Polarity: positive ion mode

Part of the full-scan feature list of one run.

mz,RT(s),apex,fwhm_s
609.618,966,3.8e1,4
445.328,966,2.5e1,7
702.688,966,2.2e1,5
716.703,966,2.0e1,4
514.539,966,1.9e1,4
115.965,966,1.7e1,5
616.580,967,5.1e1,4
595.604,967,4.0e1,9
589.549,967,3.7e1,5
186.981,967,2.9e1,9
223.987,967,2.9e1,5
529.431,967,1.9e1,5
110.018,967,1.5e1,9
378.327,967,8.6e0,5
662.653,967,5.5e1,16
521.479,967,2.2e1,4
103.955,967,2.2e1,6
486.491,967,1.6e1,5
480.459,968,2.0e1,13
540.539,968,5.4e1,4
575.513,968,3.6e1,4
601.529,968,3.6e1,3
558.499,968,2.2e1,4
380.331,968,1.8e1,4
557.462,968,1.7e1,10
142.991,968,1.5e1,6
705.684,969,2.6e1,4
647.612,969,2.4e1,5
136.022,969,1.8e1,4
665.426,969,1.7e1,3
676.670,969,4.7e1,5
572.507,969,3.2e1,7
573.508,969,3.1e1,11
661.632,969,2.9e1,5
603.567,969,2.5e1,4
694.686,969,2.4e1,4
484.490,969,1.9e1,6
679.467,969,1.0e1,4
649.626,970,3.5e1,5
525.503,970,3.2e1,4
715.201,970,2.1e1,7
136.027,970,1.8e1,4
165.994,970,1.1e1,8
520.484,970,2.7e1,2
522.496,971,4.2e1,17
512.519,971,3.7e1,6
665.668,971,3.6e1,6
587.533,971,3.0e1,3
657.607,971,2.5e1,8
572.521,971,2.2e1,5
664.673,971,4.8e1,15
674.658,971,4.2e1,11
508.489,971,3.2e1,6
170.098,971,1.5e1,4
638.643,972,4.7e1,9
614.558,972,4.4e1,6
619.600,972,3.1e1,7
102.128,972,2.3e1,19
579.567,972,5.0e1,16
624.639,972,4.4e1,2
510.507,972,4.4e1,13
535.498,972,3.4e1,13
102.073,972,9.1e0,5
635.635,973,3.8e1,3
182.963,973,2.9e1,5
601.547,973,2.9e1,3
716.695,973,2.3e1,6
607.600,973,4.2e1,7
583.585,973,4.0e1,5
565.546,973,3.8e1,5
544.485,973,2.3e1,7
616.434,973,1.2e1,4
616.584,974,5.3e1,7
478.427,974,1.1e1,7
638.653,974,4.5e1,4
541.559,974,2.3e1,5
663.456,974,2.0e1,5
339.343,974,1.9e1,4
602.558,975,5.5e1,10
644.605,975,4.8e1,14
574.530,975,4.4e1,8
563.526,975,4.3e1,5
674.645,975,3.6e1,3
313.240,975,3.1e1,6
445.316,975,2.8e1,3
113.017,975,1.8e1,11
149.026,975,1.7e1,5
149.934,975,8.1e0,4
648.637,975,5.5e1,4
406.326,975,5.3e1,8
621.622,975,3.7e1,5
547.488,975,2.9e1,4
494.475,975,2.3e1,3
341.262,975,1.8e1,5
511.501,975,1.7e1,3
539.531,976,3.1e1,7
506.462,976,2.3e1,11
105.955,976,1.5e1,34
491.428,976,1.4e1,4
610.619,976,5.1e1,13
